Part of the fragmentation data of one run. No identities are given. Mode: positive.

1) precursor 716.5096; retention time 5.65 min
major: 575.4939,576.4970,577.5068. minor: 280.2520,578.5124,339.2786,311.2490,265.2407,237.2080,219.1980,550.4793,308.2824,572.4643.

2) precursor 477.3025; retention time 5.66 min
major: 477.3069,365.1811. minor: 366.1855,153.0393,253.0523.

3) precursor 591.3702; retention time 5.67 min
major: 591.3769. minor: 479.2505,480.2584,589.3154,367.1212.

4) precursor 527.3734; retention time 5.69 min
major: 527.3802,264.2560,266.2707,525.2798. minor: 265.2589.

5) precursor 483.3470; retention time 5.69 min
major: 483.3539,481.2500.

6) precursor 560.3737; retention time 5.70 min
major: 560.3788,558.3659,292.2849. minor: 266.2719,500.3600,294.2961,446.2390,448.2516,388.2350,293.2887,501.3558,265.2568,254.1279,498.3431,336.1276,267.2697,449.2524,447.2410.

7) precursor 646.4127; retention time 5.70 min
major: 646.4201,644.4086,586.4015. minor: 474.2682,262.1312,587.4003,280.1413,414.2534,526.3795,584.3788,311.2767,223.0813,534.2845,360.1298,422.1692,216.1250.

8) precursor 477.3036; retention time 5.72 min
major: 477.3080,365.1808. minor: 417.2862,171.0501,366.1888,153.0379,305.1610,418.2934,311.2843,475.3626.

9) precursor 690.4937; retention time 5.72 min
major: 549.4788,550.4807. minor: 551.4882,280.2498,552.4968,311.2462,313.2613,239.2241,282.2657,237.2125.

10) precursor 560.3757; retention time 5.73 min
major: 560.3807,500.3592,558.3633. minor: 292.2863,266.2686,388.2330,448.2543,293.2918,501.3610,190.1069,449.2609,498.3471,197.0654,267.2766,305.1616,389.2338,254.1267,557.9903,446.2448,236.1203,557.4163,386.2188,336.1304,294.3046,303.1465,451.2180,558.6660.

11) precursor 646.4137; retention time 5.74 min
major: 646.4208. minor: 586.4041,474.2732,644.4022,534.2979,587.4069,414.2524,584.3894,216.1161,302.1242,526.3732.

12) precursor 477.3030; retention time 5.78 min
major: 477.3075,365.1827. minor: 474.3468,417.2870,171.0496,475.3456,305.1626,153.0370,366.1843,418.2893,362.2234,363.2183.

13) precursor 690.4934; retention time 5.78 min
major: 549.4786,550.4819. minor: 551.4900,280.2501,552.4919,239.2225,311.2507,313.2600,282.2660.

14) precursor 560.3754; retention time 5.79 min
major: 560.3806,292.2888. minor: 266.2715,500.3619,448.2578,388.2342,558.3574,501.3663,293.2924,267.2773,449.2559,557.9852,294.2946,386.2177,558.6674,303.1538,557.4156,498.3358,295.2929.

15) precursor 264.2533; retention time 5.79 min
major: 264.2567.

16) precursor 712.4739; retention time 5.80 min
major: 575.4958. minor: 576.4964,669.4383,571.4637,549.4766,670.4485,280.2481,550.4809,572.4659,265.2397,311.2528,560.3861,339.2804,573.4758,577.5048,671.4580,710.4295,710.0962.

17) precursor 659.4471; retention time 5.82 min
major: 659.4560,657.3705. minor: 599.4271,656.3876,657.9025,269.1391,266.2696,465.3219,353.1978,600.4338,598.3972,417.2535,656.8909,381.2624,333.1434.

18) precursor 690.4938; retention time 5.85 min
major: 549.4789,550.4822. minor: 551.4891,280.2526,313.2603,552.4928,311.2488,239.2249,282.2689,687.4477,281.2512,237.2081.

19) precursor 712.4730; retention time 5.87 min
major: 575.4936,576.4922. minor: 712.4781,571.4590,669.4377,549.4773,163.9938,577.5044,572.4653,280.2569,670.4485,550.4819,573.4568,311.2724,551.4936.

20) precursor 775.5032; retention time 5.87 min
major: 775.5129,413.2532. minor: 391.2701,773.4567,773.9839,311.2894.

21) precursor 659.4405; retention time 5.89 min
major: 659.4413,657.3696. minor: 292.1384,486.2697,598.4026,426.2456,246.1371,599.4071,274.1325,427.2527,519.4274,266.2754,538.3785,256.1186,228.1235,546.2934,656.3682,374.1438,657.9156,310.1562,293.1443.

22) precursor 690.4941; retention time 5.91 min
major: 549.4789,550.4832. minor: 551.4899,687.4581,688.4609,280.2513,313.2609,552.4966,311.2469,282.2652,239.2235,281.2551.

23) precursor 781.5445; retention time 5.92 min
major: 413.2550,391.2699,392.2735,414.2570. minor: 301.1270,415.2589,393.2763,279.1441,189.0011,779.8296,777.5151,779.4957,311.2855,778.5144,302.1316.

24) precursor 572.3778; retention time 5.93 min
major: 572.3844. minor: 512.3599,400.2336,460.2555,266.1298,569.3135,248.1157,288.1078,461.2596,513.3604,348.1287,570.3103,202.1078,317.1601,401.2361,278.2718,249.1162,462.2562,220.1212,514.3612.

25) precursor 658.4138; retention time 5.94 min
major: 658.4204. minor: 598.3950,292.1437,486.2744,656.9007,246.1354,274.1319,546.2938,426.2503,487.2792,228.1237,599.4048,519.4332,538.3756,293.1537,656.3954,374.1445,656.0519,427.2490,247.1155,310.1584,314.1245,656.6693,311.2973.

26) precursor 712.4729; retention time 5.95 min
major: 575.4926,576.4960. minor: 571.4599,712.4792,670.4423,549.4752,669.4421,339.2765,572.4633,550.4791,163.9908,280.2504,577.5214,573.4698,708.9476.

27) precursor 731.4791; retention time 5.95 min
major: 731.4858. minor: 589.5067,729.7067,391.2665,575.4930,591.5162,729.4437,590.5118,729.9440,728.4717.

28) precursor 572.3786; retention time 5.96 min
major: 572.3857. minor: 460.2573,512.3596,248.1161,400.2354,569.3127,266.1265,461.2652,288.1051,202.1071,513.3627,348.1299,401.2366,317.1593,570.3106,220.1205,249.1165,230.1033,267.1317,278.2713,203.1137,247.0852,349.1381,462.2650,318.1536.

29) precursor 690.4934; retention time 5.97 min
major: 549.4792,550.4838. minor: 551.4916,687.4618,688.4633,280.2485,552.4948,313.2604,311.2524,281.2540,282.2664,237.2076,239.2243.

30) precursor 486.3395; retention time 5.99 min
major: 486.3461. minor: 374.2202,483.3551,375.2229,484.3542,262.0906.

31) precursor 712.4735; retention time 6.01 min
major: 575.4937,571.4595. minor: 712.4832,549.4828,576.4988,669.4380,163.9927,670.4457,550.4760,572.4668,577.5106,709.9429,709.4288,709.7545,671.4435.

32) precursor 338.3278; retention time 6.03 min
major: 338.3314,303.2930,321.3044,296.3187. minor: 282.2686,322.3079,268.2499,135.0984,297.3214,304.2993,181.1490,247.2309,149.1187,251.2220,191.1673,240.2177,226.2046,265.2420,219.1986,184.1550,163.1340,279.2581,142.1112,153.1099,198.1749,320.3212,254.2420,167.1313,209.1758,237.2096,156.1240,233.2104.

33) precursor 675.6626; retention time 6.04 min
major: 338.3313,321.3021,339.3351. minor: 303.2939,671.9238,673.4601,322.3093,672.4178,672.9352,340.3396,671.4023,268.2533,617.3950,282.2635.

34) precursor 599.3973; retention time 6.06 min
major: 599.4045. minor: 597.3450,596.3157,597.8583.

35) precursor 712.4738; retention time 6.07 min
major: 575.4964,576.4960. minor: 571.4609,712.4779,549.4783,669.4380,572.4653,670.4430,163.9936,671.4493,550.4797,573.4708,311.2831.

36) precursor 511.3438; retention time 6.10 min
major: 511.3506. minor: 509.2536,508.2461.

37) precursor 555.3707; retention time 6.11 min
major: 292.2879,555.3771,264.2569,266.2704. minor: 293.2936,265.2579,553.2921,294.2976,552.7850,267.2760,552.2792.

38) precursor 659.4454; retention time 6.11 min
major: 657.3704,599.4337,600.4254,657.9031. minor: 656.3915,266.2749,487.3029,269.1382,353.1917,656.7298,578.4543,577.4488.

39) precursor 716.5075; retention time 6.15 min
major: 575.4976,576.5009,577.5116. minor: 280.2516,578.5134,339.2769,572.4688,308.2827,265.2417,551.4939,549.4787,670.4483,237.2076,311.2586,714.4519,340.2803,550.4845,574.4862.

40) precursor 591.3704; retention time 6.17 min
major: 479.2546,588.3932,481.2655,589.4094,480.2530,535.3107,588.0156.

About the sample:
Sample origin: Pseudomonas fluorescens
Instrument: Bruker micrOTOF II
Method: Bruker micrOTOF II LC-MS/MS
Setting: wheat rhizosphere
Study: Large Pseudomonas UK Collection
